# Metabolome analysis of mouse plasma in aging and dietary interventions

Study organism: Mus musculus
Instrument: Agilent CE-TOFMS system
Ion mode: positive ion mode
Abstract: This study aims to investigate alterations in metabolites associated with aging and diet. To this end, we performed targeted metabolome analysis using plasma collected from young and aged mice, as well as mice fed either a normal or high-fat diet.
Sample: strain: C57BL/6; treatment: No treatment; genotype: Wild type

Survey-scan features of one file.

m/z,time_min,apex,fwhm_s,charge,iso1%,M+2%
67.266,5.73,2.8e3,4,-,-,-
64.019,5.73,2.8e3,11,-,-,-
67.219,5.74,3.0e3,5,-,-,-
64.976,5.75,2.8e3,5,-,-,-
135.028,5.76,3.1e3,10,-,-,-
93.091,5.78,4.9e3,25,-,-,-
182.033,5.78,3.4e3,146,-,-,-
93.050,5.79,4.7e3,7,-,-,-
129.029,5.80,7.5e3,26,-,-,-
67.560,5.83,2.2e3,9,-,-,-
93.054,5.84,5.2e3,5,-,-,-
93.088,5.84,4.4e3,6,-,-,-
84.963,5.84,2.2e3,5,-,-,-
369.296,5.85,4.1e3,9,-,-,-
101.009,5.86,2.2e3,21,-,-,-
66.371,5.87,6.3e3,7,-,-,-
385.299,5.87,2.4e3,3,-,-,-
66.568,5.88,4.8e3,6,-,-,-
68.072,5.88,2.7e3,7,-,-,-
64.980,5.89,2.5e3,4,-,-,-
197.229,5.89,2.5e3,8,-,-,-
64.896,5.89,2.2e3,5,-,-,-
64.016,5.91,3.1e3,23,-,-,-
87.080,5.91,2.4e3,5,-,-,-
64.941,5.93,2.3e3,5,-,-,-
66.408,5.94,6.0e3,5,-,-,-
162.991,5.94,4.3e3,43,-,-,-
385.291,5.94,2.7e3,25,-,-,-
83.149,5.94,2.5e3,13,-,-,-
135.024,5.95,3.2e3,4,-,-,-
67.171,5.96,3.4e3,6,-,-,-
267.229,5.98,2.4e3,15,-,-,-
64.854,5.98,2.3e3,4,-,-,-
65.977,5.99,9.0e3,6,-,-,-
66.785,6.00,3.9e3,6,-,-,-
67.446,6.00,2.5e3,5,-,-,-
66.019,6.05,9.1e3,4,-,-,-
107.069,6.05,4.2e3,13,-,-,-
377.330,6.05,3.6e3,81,-,-,-
129.029,6.06,7.8e3,7,-,-,-
66.879,6.06,3.6e3,5,-,-,-
134.039,6.06,2.4e3,45,-,-,-
197.229,6.06,2.3e3,17,-,-,-
67.021,6.08,3.2e3,10,-,-,-
165.063,6.09,5.6e3,8,-,-,-
116.991,6.09,4.9e3,6,-,-,-
162.995,6.09,3.7e3,4,-,-,-
84.960,6.09,2.4e3,14,-,-,-
116.986,6.10,4.4e3,7,-,-,-
97.171,6.10,3.8e3,30,-,-,-
67.427,6.10,2.5e3,6,-,-,-
67.162,6.14,4.2e3,12,-,-,-
66.780,6.14,4.1e3,5,-,-,-
457.353,6.14,2.8e3,7,-,-,-
51.106,6.15,2.4e3,55,-,-,-
66.950,6.16,3.1e3,5,-,-,-
377.323,6.17,3.0e3,5,-,-,-
68.020,6.18,4.3e3,30,-,-,-
83.149,6.18,2.5e3,27,-,-,-
69.000,6.19,4.9e3,6,-,-,-
93.054,6.19,4.5e3,18,-,-,-
267.229,6.20,2.2e3,8,-,-,-
68.997,6.21,5.3e3,15,-,-,-
66.653,6.21,4.2e3,6,-,-,-
67.026,6.21,3.3e3,7,-,-,-
93.091,6.23,4.7e3,37,-,-,-
162.996,6.23,3.3e3,5,-,-,-
122.059,6.23,2.4e3,38,-,-,-
66.230,6.24,8.3e3,9,-,-,-
64.016,6.24,3.6e3,10,-,-,-
67.314,6.24,2.6e3,7,-,-,-
153.031,6.25,6.9e3,17,-,-,-
67.266,6.25,2.8e3,9,-,-,-
66.024,6.26,8.8e3,5,-,-,-
65.986,6.26,8.7e3,5,-,-,-
66.686,6.27,4.2e3,7,-,-,-
135.024,6.27,3.1e3,7,-,-,-
67.295,6.27,2.6e3,6,-,-,-
68.016,6.29,4.1e3,3,-,-,-
66.823,6.29,3.7e3,7,-,-,-
68.072,6.30,2.5e3,6,-,-,-
327.229,6.33,8.9e3,7,-,-,-
79.990,6.33,6.3e3,5,-,-,-
459.313,6.33,4.4e3,7,-,-,-
283.205,6.33,4.3e3,7,1,23,-
374.808,6.33,2.3e3,3,-,-,-
70.989,6.34,8.0e3,5,-,-,-
415.283,6.34,5.5e3,7,-,-,-
385.279,6.34,5.5e3,11,-,-,-
326.208,6.34,4.4e3,7,-,-,-
313.218,6.34,3.7e3,7,1,24,-
503.338,6.34,3.6e3,7,-,-,-
138.033,6.34,3.6e3,7,-,-,-
132.992,6.34,3.5e3,9,-,-,-
274.877,6.34,3.4e3,5,-,-,-
131.013,6.34,2.9e3,6,-,-,-
547.359,6.34,2.7e3,8,-,-,-
517.352,6.34,2.2e3,11,-,-,-
371.256,6.35,7.5e3,9,-,-,-
124.923,6.35,6.9e3,5,-,-,-
341.246,6.35,5.8e3,6,-,-,-
208.886,6.35,2.5e3,3,-,-,-
190.912,6.36,5.4e3,5,-,-,-
269.191,6.36,3.3e3,7,-,-,-
354.239,6.36,2.3e3,7,-,-,-
429.307,6.37,3.8e3,12,-,-,-
87.046,6.37,2.2e3,5,-,-,-
401.272,6.38,2.8e3,5,-,-,-
297.227,6.39,3.0e3,6,-,-,-
97.203,6.43,2.2e3,7,-,-,-
66.550,6.44,4.6e3,8,-,-,-
161.055,6.44,2.5e3,9,-,-,-
66.253,6.45,8.0e3,7,-,-,-
69.000,6.46,5.4e3,13,-,-,-
165.014,6.48,2.5e3,10,-,-,-
84.959,6.48,2.4e3,35,-,-,-
164.985,6.48,2.3e3,10,-,-,-
165.063,6.49,5.5e3,13,-,-,-
87.081,6.49,2.5e3,10,-,-,-
66.569,6.50,4.9e3,6,-,-,-
97.212,6.50,2.3e3,8,-,-,-
134.039,6.50,2.2e3,25,-,-,-
135.028,6.51,3.1e3,11,-,-,-
267.229,6.51,2.2e3,9,-,-,-
66.804,6.53,3.7e3,6,-,-,-
377.330,6.54,3.1e3,45,1,28,-
66.964,6.55,3.4e3,6,-,-,-
68.022,6.56,4.2e3,15,-,-,-
297.239,6.56,2.9e3,19,-,-,-
87.077,6.56,2.4e3,7,-,-,-
67.475,6.56,2.3e3,6,-,-,-
107.073,6.57,4.0e3,14,-,-,-
116.986,6.59,4.3e3,15,-,-,-
165.059,6.60,5.9e3,13,-,-,-
107.069,6.61,3.8e3,22,-,-,-
457.346,6.61,2.4e3,8,-,-,-
97.173,6.63,3.6e3,5,-,-,-
122.059,6.63,2.3e3,24,-,-,-
275.260,6.63,2.2e3,97,-,-,-
64.976,6.65,2.7e3,5,-,-,-
66.254,6.66,8.3e3,4,-,-,-
129.029,6.68,7.4e3,50,-,-,-
67.257,6.68,2.9e3,7,-,-,-
66.324,6.69,6.9e3,9,-,-,-
153.031,6.70,6.8e3,41,-,-,-
117.010,6.70,2.6e3,5,-,-,-
66.230,6.73,8.1e3,10,-,-,-
161.059,6.73,2.6e3,18,-,-,-
153.036,6.75,5.9e3,13,-,-,-
66.719,6.75,4.1e3,7,-,-,-
197.229,6.75,2.3e3,14,-,-,-
66.535,6.76,5.1e3,4,-,-,-
457.354,6.76,2.7e3,10,-,-,-
203.079,6.76,2.4e3,95,-,-,-
297.246,6.76,2.3e3,6,-,-,-
67.266,6.78,2.8e3,9,-,-,-
489.318,6.80,4.3e3,5,-,-,-
67.295,6.80,2.8e3,7,-,-,-
375.362,6.80,2.6e3,6,-,-,-
419.384,6.81,2.2e3,5,-,-,-
64.980,6.83,2.7e3,15,-,-,-
64.942,6.83,2.3e3,5,-,-,-
165.063,6.84,4.7e3,5,-,-,-
197.224,6.87,2.6e3,13,-,-,-
93.053,6.88,5.5e3,15,-,-,-
67.002,6.88,3.1e3,7,-,-,-
116.987,6.89,4.6e3,5,-,-,-
66.399,6.91,6.0e3,4,-,-,-
97.212,6.91,2.5e3,13,-,-,-
135.024,6.93,3.2e3,17,-,-,-
457.346,6.93,2.4e3,7,-,-,-
68.021,6.94,4.2e3,28,-,-,-
97.172,6.94,3.9e3,21,-,-,-
197.229,6.94,2.3e3,19,-,-,-
66.230,6.98,8.2e3,5,-,-,-
84.077,6.98,2.3e3,42,-,-,-
116.991,7.00,4.5e3,4,-,-,-
162.991,7.00,3.8e3,12,-,-,-
66.033,7.01,8.4e3,6,-,-,-
66.347,7.01,6.6e3,9,-,-,-
64.017,7.01,3.0e3,19,-,-,-
83.150,7.01,2.5e3,17,-,-,-
165.014,7.03,2.5e3,33,-,-,-
66.978,7.04,3.0e3,5,-,-,-
64.937,7.04,2.4e3,7,-,-,-
161.054,7.04,2.4e3,7,-,-,-
369.295,7.05,4.1e3,13,-,-,-
197.224,7.06,2.4e3,21,-,-,-
66.615,7.07,4.6e3,7,-,-,-
162.991,7.09,4.0e3,4,-,-,-
64.020,7.09,3.1e3,4,-,-,-
66.380,7.10,6.0e3,7,-,-,-
164.985,7.10,2.6e3,33,-,-,-
165.063,7.13,6.0e3,19,-,-,-
87.042,7.13,3.1e3,26,-,-,-
66.714,7.15,4.0e3,6,-,-,-
129.033,7.16,6.8e3,6,-,-,-
107.073,7.16,3.6e3,9,-,-,-
117.092,7.17,9.0e3,97,-,-,-
316.287,7.18,3.0e3,95,-,-,-
161.059,7.19,2.6e3,25,-,-,-
164.985,7.19,2.5e3,9,-,-,-
267.229,7.21,2.5e3,29,-,-,-
51.105,7.21,2.4e3,51,-,-,-
93.051,7.23,5.0e3,59,-,-,-
67.314,7.24,2.8e3,5,-,-,-
73.061,7.25,5.9e3,5,-,-,-
377.323,7.26,3.1e3,11,-,-,-
165.014,7.26,2.5e3,9,-,-,-
369.302,7.27,4.6e3,64,-,-,-
97.173,7.27,3.8e3,6,-,-,-
67.545,7.27,2.3e3,5,-,-,-
107.073,7.29,3.7e3,5,-,-,-
67.475,7.29,2.3e3,6,-,-,-
162.996,7.30,3.1e3,8,-,-,-
67.294,7.34,2.9e3,5,-,-,-
107.069,7.37,4.1e3,36,-,-,-
66.761,7.37,4.0e3,6,-,-,-
67.380,7.37,2.6e3,3,-,-,-
66.409,7.38,5.9e3,5,-,-,-
67.427,7.39,2.4e3,7,-,-,-
164.985,7.39,2.2e3,3,-,-,-
67.318,7.40,2.6e3,5,-,-,-
173.062,7.40,2.2e3,43,-,-,-
183.211,7.41,2.6e3,95,-,-,-
457.346,7.43,2.6e3,9,-,-,-
84.963,7.43,2.3e3,15,-,-,-
116.986,7.44,4.2e3,27,-,-,-
116.997,7.45,4.7e3,5,-,-,-
135.028,7.45,3.0e3,13,-,-,-
122.059,7.46,2.5e3,68,-,-,-
66.207,7.47,8.9e3,6,-,-,-
129.033,7.47,7.1e3,11,-,-,-
377.330,7.47,3.0e3,41,-,-,-
66.936,7.48,3.4e3,6,-,-,-
288.254,7.49,6.0e3,95,-,-,-
117.010,7.49,2.4e3,4,-,-,-
66.446,7.51,6.0e3,7,-,-,-
297.239,7.51,2.8e3,51,-,-,-
205.196,7.54,7.7e3,95,-,-,-
66.024,7.55,9.0e3,10,-,-,-
64.017,7.55,3.3e3,21,-,-,-
64.924,7.55,2.3e3,5,-,-,-
65.996,7.58,9.0e3,7,-,-,-
67.200,7.58,2.9e3,7,-,-,-
66.470,7.59,5.5e3,6,-,-,-
197.224,7.59,2.5e3,21,-,-,-
457.354,7.63,3.1e3,42,-,-,-
165.014,7.63,2.5e3,19,-,-,-
83.150,7.63,2.4e3,10,-,-,-
173.062,7.63,2.2e3,22,-,-,-
165.063,7.64,6.1e3,42,-,-,-
116.997,7.64,4.4e3,5,-,-,-
67.002,7.64,3.2e3,5,-,-,-
135.028,7.65,3.0e3,5,-,-,-
64.020,7.65,2.9e3,6,-,-,-
297.245,7.65,2.7e3,5,-,-,-
161.059,7.66,2.8e3,42,-,-,-
457.346,7.66,2.5e3,11,-,-,-
67.493,7.66,2.3e3,5,-,-,-
66.832,7.67,3.6e3,7,-,-,-
67.026,7.67,3.3e3,7,-,-,-
97.172,7.68,4.0e3,23,-,-,-
135.024,7.71,3.2e3,9,-,-,-
84.959,7.73,2.5e3,15,-,-,-
134.039,7.73,2.4e3,61,-,-,-
162.996,7.74,3.2e3,5,-,-,-
66.615,7.77,4.7e3,7,-,-,-
67.332,7.78,2.7e3,5,-,-,-
117.006,7.79,2.6e3,5,-,-,-
75.081,7.80,6.2e3,384,-,-,-
197.224,7.80,2.5e3,11,-,-,-
51.106,7.80,2.2e3,13,-,-,-
66.597,7.81,4.7e3,5,-,-,-
66.912,7.81,3.4e3,5,-,-,-
66.983,7.83,3.1e3,7,-,-,-
129.029,7.85,8.0e3,13,-,-,-
66.371,7.85,6.4e3,5,-,-,-
68.020,7.85,4.1e3,15,-,-,-
251.073,7.85,3.2e3,96,-,-,-
391.344,7.85,2.3e3,97,-,-,-
66.719,7.86,4.0e3,3,-,-,-
267.229,7.86,2.6e3,25,-,-,-
67.247,7.87,2.9e3,9,-,-,-
67.380,7.87,2.5e3,15,-,-,-
66.456,7.88,5.5e3,7,-,-,-
66.804,7.88,4.1e3,12,-,-,-
152.130,7.88,2.8e3,94,-,-,-
107.069,7.89,3.9e3,12,-,-,-
67.026,7.90,3.5e3,6,-,-,-
67.465,7.93,2.5e3,7,-,-,-
67.541,7.93,2.3e3,7,-,-,-
153.031,7.95,8.4e3,25,-,-,-
138.992,7.97,5.6e3,3,-,-,-
165.007,7.97,5.1e3,5,-,-,-
147.000,7.97,3.2e3,2,-,-,-
623.034,7.97,2.3e3,95,-,-,-
51.105,7.97,2.2e3,5,-,-,-
95.048,8.00,5.7e3,16,-,-,-
224.958,8.00,5.6e3,6,-,-,-
252.952,8.00,4.6e3,5,-,-,-
159.968,8.00,3.9e3,20,-,-,-
601.388,8.00,3.3e3,7,2,52,-
82.027,8.01,8.7e3,14,-,-,-
53.000,8.01,2.9e3,12,-,-,-
55.389,8.01,2.5e3,5,-,-,-
804.850,8.03,9.1e3,5,1,11,-
872.846,8.03,8.1e3,7,-,-,-
115.037,8.03,6.0e3,32,-,-,-
884.167,8.03,5.1e3,4,-,-,-
861.512,8.03,4.5e3,4,-,-,-
929.499,8.03,4.2e3,4,-,-,-
125.045,8.03,4.2e3,7,-,-,-
113.019,8.03,4.2e3,15,-,-,-
952.164,8.03,4.2e3,4,-,-,-
816.181,8.03,3.9e3,5,-,-,-
96.043,8.03,3.5e3,15,-,-,-
975.328,8.03,3.2e3,5,2,66,-
793.522,8.03,3.2e3,4,-,-,-
907.331,8.03,3.1e3,6,-,-,-
703.377,8.03,3.0e3,5,-,-,-
771.355,8.03,3.0e3,5,-,-,-
839.343,8.03,3.0e3,5,2,110,-
805.354,8.03,2.9e3,4,-,-,-
997.820,8.03,2.6e3,4,-,-,-
884.509,8.03,2.5e3,4,-,-,-
861.849,8.03,2.5e3,4,-,-,-
737.370,8.03,2.4e3,9,-,-,-
975.162,8.03,2.3e3,5,-,-,-
575.411,8.03,2.2e3,70,-,-,-
101.020,8.06,3.9e3,31,-,-,-
655.876,8.07,2.3e3,21,-,-,-
472.906,8.07,2.3e3,7,-,-,-
157.192,8.08,3.2e3,4,-,-,-
645.015,8.08,2.3e3,28,-,-,-
369.297,8.10,6.3e3,7,1,28,-
91.982,8.11,3.1e3,3,-,-,-
74.029,8.13,3.3e3,9,-,-,-
225.075,8.13,2.9e3,35,-,-,-
336.926,8.14,2.4e3,11,-,-,-
487.359,8.15,4.5e3,218,1,31,-
310.238,8.16,6.0e3,39,-,-,-
457.355,8.16,4.1e3,59,-,-,-
385.292,8.16,3.6e3,206,-,-,-
68.018,8.16,3.1e3,9,-,-,-
336.932,8.16,2.5e3,27,-,-,-
297.240,8.17,5.6e3,67,-,-,-
608.877,8.17,5.3e3,25,-,-,-
341.266,8.17,4.7e3,203,-,-,-
676.870,8.17,3.0e3,20,-,-,-
429.321,8.17,2.8e3,127,-,-,-
472.906,8.17,2.8e3,21,-,-,-
97.173,8.17,2.7e3,4,-,-,-
93.058,8.17,2.2e3,13,-,-,-
668.872,8.18,4.2e3,9,-,-,-
91.981,8.18,2.9e3,17,-,-,-
153.027,8.18,2.8e3,4,-,-,-
369.303,8.19,7.2e3,48,-,-,-
540.900,8.20,3.7e3,6,-,-,-
444.341,8.21,2.2e3,37,-,-,-
157.192,8.23,3.3e3,7,-,-,-
531.395,8.23,2.8e3,8,-,-,-
325.272,8.26,7.0e3,47,-,-,-
267.229,8.27,6.5e3,41,-,-,-
281.249,8.28,4.0e3,48,-,-,-
68.016,8.28,3.7e3,9,-,-,-
155.031,8.28,2.2e3,7,-,-,-
66.029,8.29,5.9e3,7,-,-,-
66.230,8.33,5.6e3,5,-,-,-
253.216,8.33,4.1e3,43,-,-,-
67.012,8.33,2.5e3,5,-,-,-
93.054,8.35,3.1e3,24,-,-,-
245.189,8.35,2.4e3,39,-,-,-
67.030,8.37,2.3e3,5,-,-,-
68.021,8.38,3.5e3,5,-,-,-
426.221,8.38,3.0e3,65,-,-,-
66.880,8.38,2.9e3,6,-,-,-
153.031,8.38,2.8e3,3,-,-,-
200.955,8.38,2.7e3,29,-,-,-
66.315,8.39,5.3e3,6,-,-,-
117.017,8.39,3.6e3,27,-,-,-
540.898,8.39,2.6e3,5,-,-,-
55.107,8.40,7.1e3,3,-,-,-
531.386,8.40,3.1e3,43,-,-,-
473.346,8.40,2.2e3,41,-,-,-
369.297,8.44,6.5e3,7,-,-,-
220.936,8.47,2.5e3,21,-,-,-
97.172,8.55,6.9e3,29,-,-,-
68.018,8.55,4.5e3,11,-,-,-
97.212,8.55,4.4e3,4,-,-,-
93.024,8.55,3.1e3,16,-,-,-
69.055,8.56,7.7e3,64,-,-,-
67.342,8.56,2.5e3,7,-,-,-
66.451,8.58,5.0e3,5,-,-,-
97.216,8.60,2.9e3,6,-,-,-
67.295,8.63,2.5e3,5,-,-,-
117.008,8.64,4.3e3,4,-,-,-
182.033,8.64,2.4e3,16,-,-,-
93.054,8.65,4.2e3,9,-,-,-
67.181,8.65,3.4e3,8,-,-,-
